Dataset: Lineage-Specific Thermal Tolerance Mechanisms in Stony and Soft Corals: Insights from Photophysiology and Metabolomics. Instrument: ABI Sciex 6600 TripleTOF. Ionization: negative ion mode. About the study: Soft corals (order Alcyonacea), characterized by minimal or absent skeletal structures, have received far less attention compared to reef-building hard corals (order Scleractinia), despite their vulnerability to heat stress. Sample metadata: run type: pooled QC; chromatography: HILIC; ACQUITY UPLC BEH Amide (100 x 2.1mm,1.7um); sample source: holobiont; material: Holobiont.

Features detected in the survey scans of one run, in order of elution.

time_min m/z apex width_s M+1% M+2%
3.49 259.013 1.2e6 4 - -
3.49 226.083 1.0e6 4 - -
3.49 168.031 9.3e5 30 - -
3.50 180.030 8.1e6 3 - -
3.50 226.072 5.6e6 3 - -
3.50 190.036 4.1e6 4 - -
3.50 263.114 1.7e6 5 - -
3.50 486.250 1.7e6 5 - -
3.50 274.093 1.2e6 28 - -
3.50 308.089 1.1e6 5 - -
3.50 152.035 6.5e5 5 - -
3.51 82.030 3.8e6 8 - -
3.51 106.005 1.4e6 109 - -
3.51 136.052 1.1e6 170 - -
3.51 120.009 1.0e6 3 - -
3.51 150.998 1.0e6 95 - -
3.52 116.025 5.6e6 3 - -
3.52 314.065 1.2e6 4 - -
3.52 912.605 6.8e5 5 48 -
3.53 90.010 4.3e6 4 - -
3.53 112.015 3.9e6 3 - -
3.53 653.376 1.2e6 3 - -
3.54 245.078 2.5e6 3 - -
3.54 79.957 1.5e6 3 - -
3.54 239.980 9.7e5 4 - -
3.54 94.005 8.4e5 35 - -
3.55 106.041 9.0e6 12 - -
3.55 94.981 7.1e6 4 - -
3.55 673.345 3.0e6 4 36 18
3.55 236.991 2.7e6 32 18 13
3.55 332.993 2.4e6 3 - -
3.55 252.970 2.1e6 5 - -
3.55 397.136 1.1e6 8 - -
3.55 156.001 1.1e6 4 - -
3.55 136.991 1.0e6 5 - -
3.55 733.366 6.2e5 4 - -
3.56 122.025 1.3e7 3 7 -
3.56 87.020 7.5e6 8 4 -
3.58 280.014 8.6e5 3 - -
3.59 276.109 9.5e5 4 - -
3.61 106.041 9.0e6 20 - -
3.61 79.030 6.2e6 17 - -
3.61 116.025 5.9e6 36 - -
3.61 325.108 3.4e6 5 12 -
3.61 168.034 1.6e6 3 - -
3.61 151.026 1.1e6 26 - -
3.62 455.386 3.2e6 3 28 -
3.62 671.329 1.8e6 3 39 -
3.62 415.146 1.2e6 4 - -
3.63 91.030 1.0e7 17 - -
3.63 260.078 1.7e6 34 - -
3.63 674.348 8.8e5 3 - -
3.63 465.370 8.6e5 3 - -
3.63 524.189 6.4e5 7 - -
3.64 99.020 1.4e7 7 - -
3.64 564.368 5.8e6 3 29 -
3.64 82.030 3.7e6 5 - -
3.64 333.073 1.4e6 13 18 -
3.64 449.304 9.8e5 4 - -
3.65 241.119 2.0e6 3 - -
3.65 242.067 1.7e6 37 - -
3.65 599.359 1.1e6 3 - -
3.68 439.354 1.6e6 3 24 -
3.68 550.352 1.2e6 3 - -
3.68 230.997 8.4e5 45 - -
3.68 216.982 7.9e5 35 - -
3.68 230.067 6.3e5 6 - -
3.69 99.020 1.3e7 4 - -
3.69 427.354 9.2e6 3 28 -
3.70 191.056 1.4e6 5 - -
3.70 536.336 1.0e6 3 - -
3.72 250.120 1.2e6 5 - -
3.72 240.135 1.0e6 3 - -
3.72 210.053 8.7e5 5 - -
3.72 571.329 8.7e5 3 - -
3.73 90.010 3.9e6 23 - -
3.73 82.030 3.8e6 4 - -
3.73 73.041 9.3e5 167 - -
3.73 133.016 6.8e5 87 - -
3.75 267.074 3.2e6 17 - -
3.75 229.131 6.6e5 3 - -
3.76 399.323 4.5e6 3 24 -
3.76 196.029 1.2e6 5 - -
3.77 292.104 1.3e6 5 - -
3.77 231.062 6.9e5 6 - -
3.79 99.020 1.3e7 5 - -
3.79 114.056 9.8e5 4 - -
3.80 194.906 1.0e6 17 - -
3.81 465.145 1.3e6 3 - -
3.82 202.988 4.0e6 39 - -
3.83 187.010 1.7e6 47 - -
3.83 360.977 7.7e5 26 - -
3.83 344.999 7.6e5 21 - -
3.84 99.020 1.3e7 3 - -
3.84 266.090 8.9e5 4 - -
3.85 82.030 3.7e6 13 - -
3.86 103.040 3.5e6 5 - -
3.86 164.035 6.3e5 23 - -
3.87 91.030 8.7e6 3 - -
3.87 79.030 4.9e6 3 - -
3.88 112.015 4.0e6 10 - -
3.88 152.039 2.8e6 4 - -
3.90 472.234 2.5e6 4 30 -
3.91 79.030 5.1e6 4 - -
3.91 314.065 1.6e6 4 - -
3.91 181.062 1.3e6 10 - -
3.93 124.052 2.6e6 109 - -
3.93 194.906 1.1e6 5 - -
3.95 510.320 1.9e6 7 24 -
3.95 423.288 7.1e5 6 - -
3.97 87.020 6.5e6 3 - -
3.98 99.020 1.4e7 17 - -
3.98 112.015 4.2e6 3 - -
3.98 231.062 3.4e6 4 - -
3.98 152.039 2.5e6 4 - -
3.98 215.033 1.4e6 9 - -
4.00 256.086 1.0e7 5 9 5
4.00 136.991 6.1e6 5 8 4
4.00 79.030 5.0e6 6 - -
4.00 239.071 2.8e6 4 - -
4.00 80.965 2.3e6 5 - -
4.00 232.042 2.1e6 4 - -
4.00 191.020 1.1e6 9 - -
4.00 259.061 1.0e6 4 - -
4.00 197.013 9.8e5 5 - -
4.00 436.992 9.1e5 5 30 -
4.00 356.980 6.2e5 3 - -
4.00 270.936 6.1e5 3 - -
4.01 294.981 3.1e6 5 8 -
4.01 109.041 2.6e6 183 - -
4.01 279.003 1.4e6 5 - -
4.01 372.958 9.2e5 3 - -
4.01 353.139 8.4e5 3 - -
4.01 452.970 7.8e5 5 - -
4.01 185.057 7.5e5 9 - -
4.02 82.030 3.7e6 5 - -
4.02 156.067 1.3e6 8 - -
4.03 91.030 9.6e6 9 - -
4.04 82.041 4.6e6 17 - -
4.04 90.010 3.6e6 6 - -
4.06 112.015 3.8e6 7 - -
4.08 413.105 1.2e6 3 - -
4.08 151.051 1.2e6 8 - -
4.09 386.086 1.1e6 4 - -
4.11 82.030 3.7e6 5 - -
4.15 183.016 1.2e6 5 - -
4.16 79.030 4.8e6 3 - -
4.17 169.062 3.2e6 5 9 -
4.17 327.051 1.2e6 5 - -
4.18 311.074 6.4e5 5 - -
4.19 350.948 6.4e5 17 - -
4.21 224.033 1.1e7 3 - -
4.21 120.009 5.3e6 3 - -
4.21 112.040 4.8e6 3 - -
4.21 212.057 4.7e6 3 - -
4.21 79.030 4.7e6 5 - -
4.21 134.895 3.9e6 3 - -
4.21 226.030 3.4e6 3 11 -
4.21 209.057 3.0e6 3 - -
4.21 486.250 2.8e6 3 - -
4.21 166.051 2.7e6 3 - -
4.21 308.089 2.6e6 3 - -
4.21 166.015 2.4e6 3 - -
4.21 191.046 2.0e6 4 - -
4.21 240.088 1.9e6 3 - -
4.21 177.031 1.6e6 4 - -
4.21 80.917 1.4e6 3 - -
4.21 237.089 1.4e6 3 - -
4.21 213.077 1.1e6 3 - -
4.21 156.067 1.1e6 3 - -
4.21 223.073 1.1e6 3 - -
4.21 136.892 1.0e6 3 - -
4.21 235.073 8.7e5 3 - -
4.21 163.051 8.7e5 3 - -
4.21 154.051 7.3e5 4 - -
4.21 151.999 6.2e5 3 - -
4.23 217.047 8.1e5 4 - -
4.26 226.072 8.0e6 5 10 -
4.26 486.250 1.2e6 3 - -
4.26 176.981 8.6e5 18 - -
4.26 334.970 7.7e5 16 - -
4.27 294.930 1.2e6 3 - -
4.28 224.033 7.0e6 4 - -
4.28 226.030 2.3e6 4 - -
4.28 167.013 1.1e6 6 - -
4.28 78.919 1.1e6 4 - -
4.28 201.802 9.4e5 12 - -
4.28 166.051 8.6e5 5 - -
4.29 98.025 5.9e6 11 - -
4.29 116.025 4.5e6 11 - -
4.29 227.006 3.8e6 3 - -
4.29 90.010 3.5e6 5 - -
4.29 140.010 1.4e6 3 - -
4.29 259.013 8.7e5 2 - -
4.30 197.808 1.0e7 4 - -
4.30 195.811 8.6e6 6 - -
4.30 199.805 5.0e6 9 - -
4.30 116.929 4.2e6 15 - -
4.30 112.015 3.6e6 7 - -
4.30 82.030 3.6e6 8 - -
4.30 160.842 2.5e6 5 - -
4.30 162.839 2.3e6 7 - -
4.30 256.059 2.0e6 3 - -
4.30 122.976 9.7e5 69 - -
4.30 164.836 8.1e5 7 - -
4.30 258.056 6.7e5 3 - -
4.33 79.030 4.6e6 6 - -
4.33 194.906 3.2e6 13 - -
4.33 168.015 6.3e5 79 - -
4.36 151.015 2.9e6 11 - -
4.36 486.250 1.9e6 3 - -
4.36 294.930 1.6e6 4 - -
4.37 94.030 2.0e6 11 - -
4.37 124.004 1.4e6 11 - -
4.40 333.050 1.2e7 3 11 4
4.41 116.025 4.4e6 7 - -
4.41 82.030 3.3e6 6 - -
4.41 168.034 1.9e6 4 - -
4.41 164.072 8.2e5 9 - -
4.43 152.996 1.4e6 5 - -
4.44 116.929 5.6e6 7 - -
4.45 197.808 5.1e6 3 - -
4.45 195.811 4.0e6 3 - -
4.45 199.805 2.5e6 3 - -
4.45 162.839 1.1e6 9 - -
4.45 117.929 7.2e5 13 - -
4.49 82.030 3.5e6 9 - -
4.49 682.977 8.1e5 26 - -
4.50 218.103 9.3e5 6 - -
4.51 87.020 5.6e6 7 - -
4.51 89.024 1.9e6 22 - -
4.51 456.996 1.1e6 28 - -
4.52 195.811 4.7e6 6 - -
4.52 98.025 4.3e6 26 - -
4.52 486.250 2.0e6 6 35 -
4.52 142.051 1.4e6 5 - -
4.52 175.025 1.3e6 5 - -
4.52 223.028 1.2e6 3 - -
4.52 441.018 1.2e6 27 - -
4.52 130.087 1.1e6 18 - -
4.52 157.062 1.1e6 3 - -
4.52 184.073 9.4e5 7 - -
4.52 528.261 7.6e5 3 - -
4.52 470.255 6.7e5 6 - -
4.52 202.108 6.5e5 3 - -
4.52 139.051 6.1e5 152 - -
4.54 99.020 1.3e7 14 - -
4.54 169.062 1.9e6 4 - -
4.54 191.020 1.0e6 18 - -
4.54 300.049 9.4e5 3 - -
4.54 616.952 6.9e5 6 - -
4.54 540.966 6.7e5 5 - -
4.54 116.035 6.6e5 8 - -
4.54 166.995 6.1e5 52 - -
4.55 112.015 4.0e6 15 - -
4.55 203.983 1.1e6 34 - -
4.55 698.955 7.7e5 23 - -
4.56 501.027 1.4e6 25 43 41
4.57 181.048 4.6e6 4 - -
4.57 222.052 4.5e6 3 10 -
4.57 138.042 2.8e6 3 - -
4.57 260.024 2.1e6 7 14 -
4.57 283.029 9.6e5 34 - -
4.57 164.021 7.3e5 3 - -
4.57 144.067 6.2e5 6 - -
4.58 139.026 6.1e6 5 5 -
4.58 220.996 2.6e6 26 10 -
4.58 517.004 2.4e6 25 28 -
4.58 205.000 2.2e6 17 - -
4.58 96.020 1.7e6 9 - -
4.58 219.007 1.5e6 26 - -
4.58 282.006 9.8e5 5 - -
4.58 85.008 6.8e5 24 - -
4.58 326.022 6.3e5 26 37 -
4.59 290.034 9.2e5 7 - -
4.60 82.041 4.8e6 24 6 -
4.60 299.006 1.6e6 34 14 -
4.60 312.016 6.3e5 3 - -
4.61 374.992 1.2e7 25 12 2
4.61 184.010 1.2e7 32 - -
4.61 91.030 1.0e7 40 - -
4.61 89.014 6.6e6 13 6 -
4.61 116.025 5.3e6 27 - -
4.61 90.010 4.0e6 12 - -
4.61 343.037 3.0e6 25 36 33
4.61 532.982 1.4e6 25 21 -
4.61 189.980 1.4e6 28 - -
4.61 222.135 9.4e5 6 - -
4.61 103.030 8.1e5 10 - -
4.62 99.020 1.2e7 8 - -
4.62 359.015 1.2e7 26 23 15
4.62 141.017 6.3e6 104 - -
4.62 79.030 5.5e6 8 - -
4.62 175.061 3.0e6 3 - -
4.62 253.060 2.8e6 3 - -
4.62 226.049 1.8e6 3 - -
4.64 197.808 4.7e6 3 - -
4.64 174.993 4.4e6 52 - -
4.64 195.811 3.3e6 3 - -
4.64 256.059 2.3e6 5 9 42
4.64 199.805 2.2e6 10 - -
4.64 378.985 6.4e5 14 - -
4.65 82.030 3.3e6 4 - -
4.65 283.130 9.8e5 3 - -
4.65 216.992 9.0e5 27 - -
4.66 79.030 4.8e6 9 - -
4.67 259.013 1.3e7 5 6 5
4.67 186.008 2.1e6 28 - -
4.67 185.010 1.8e6 79 - -
4.67 341.999 1.5e6 49 - -
4.67 218.103 7.7e5 5 - -
4.68 114.020 1.9e6 107 - -
4.69 112.015 3.5e6 4 - -
4.70 116.929 3.8e6 9 - -
4.70 217.014 7.9e5 13 - -
4.70 165.989 6.7e5 10 - -
4.71 195.811 5.2e6 3 - -
4.73 315.039 1.7e6 5 - -
4.75 140.010 6.7e5 8 - -
4.77 227.006 1.5e6 7 - -
4.77 599.008 6.4e5 25 - -
4.78 241.083 1.0e6 5 - -
4.79 194.906 2.6e6 7 - -
4.81 199.805 3.5e6 6 - -
4.81 90.010 2.9e6 15 - -
4.81 201.802 9.2e5 3 - -
4.82 79.030 4.5e6 5 6 -
4.82 185.022 3.3e6 4 - -
4.82 210.026 6.3e5 3 - -
4.83 152.996 7.8e5 5 - -
4.84 146.046 3.1e6 3 - -
4.84 162.041 2.3e6 3 - -
4.84 79.957 1.6e6 4 - -
4.84 126.003 1.1e6 3 - -
4.84 281.997 1.1e6 3 - -
4.84 458.083 1.0e6 3 - -
4.84 152.047 6.7e5 19 - -
4.86 144.067 9.2e6 6 7 -
4.86 197.808 7.2e6 7 - -
4.86 87.020 5.0e6 8 - -
4.86 173.057 1.2e6 5 - -
4.86 155.046 6.3e5 5 - -
4.87 158.046 4.6e6 6 6 -
4.87 112.015 3.6e6 9 - -
4.87 206.049 3.0e6 3 - -
4.87 213.025 1.9e6 10 - -
4.87 220.083 1.2e6 20 - -
4.87 185.057 8.5e5 19 - -
4.87 312.094 7.5e5 7 - -
4.88 129.019 6.9e6 8 6 -
4.88 169.062 1.7e6 14 - -
4.88 399.162 1.6e6 6 - -
4.88 241.003 9.8e5 8 - -
4.88 228.072 6.2e5 9 - -
4.89 192.034 8.8e5 3 - -
4.89 657.321 8.8e5 5 - -
4.90 201.088 1.1e7 4 10 -
4.90 158.082 8.0e6 4 9 -
4.90 300.094 5.1e6 9 21 14
4.90 204.088 4.1e6 4 - -
4.90 71.014 3.2e6 5 - -
4.90 85.029 2.5e6 13 - -
4.90 137.036 2.4e6 15 - -
4.90 196.056 1.8e6 3 - -
4.90 377.193 1.5e6 3 - -
4.90 219.101 1.1e6 4 - -
4.90 205.083 1.1e6 4 - -
4.90 160.842 1.0e6 5 - -
4.90 230.103 9.8e5 4 - -
4.90 173.036 7.8e5 19 - -
4.90 114.092 7.7e5 4 - -
4.90 274.093 7.5e5 12 - -
4.90 306.120 6.6e5 5 - -
4.91 194.059 5.3e6 3 - -
4.91 82.030 3.3e6 32 - -
4.91 193.035 2.1e6 13 - -
4.91 242.067 1.4e6 18 - -
4.91 231.099 1.3e6 4 - -
4.91 234.041 1.0e6 15 - -
4.92 116.025 3.8e6 76 - -
4.92 112.015 3.8e6 28 - -
4.92 230.078 3.0e6 3 - -
4.92 316.071 2.6e6 7 - -
4.92 161.046 1.8e6 17 - -
4.92 147.030 1.7e6 10 - -
4.92 328.071 1.1e6 7 - -
4.92 212.068 1.0e6 4 - -
4.92 132.030 7.1e5 3 - -
4.93 229.003 2.8e6 9 - -
4.93 260.078 1.6e6 15 - -
4.93 175.025 1.4e6 17 - -
4.93 195.044 1.4e6 3 - -
4.93 99.009 1.2e6 21 - -
4.93 210.054 8.4e5 5 - -
4.94 245.114 6.4e6 3 9 -
4.94 98.025 3.6e6 76 - -
4.94 283.029 1.3e6 24 - -
4.96 197.808 5.8e6 4 - -
4.96 87.020 5.6e6 19 - -
4.96 82.041 4.5e6 60 - -
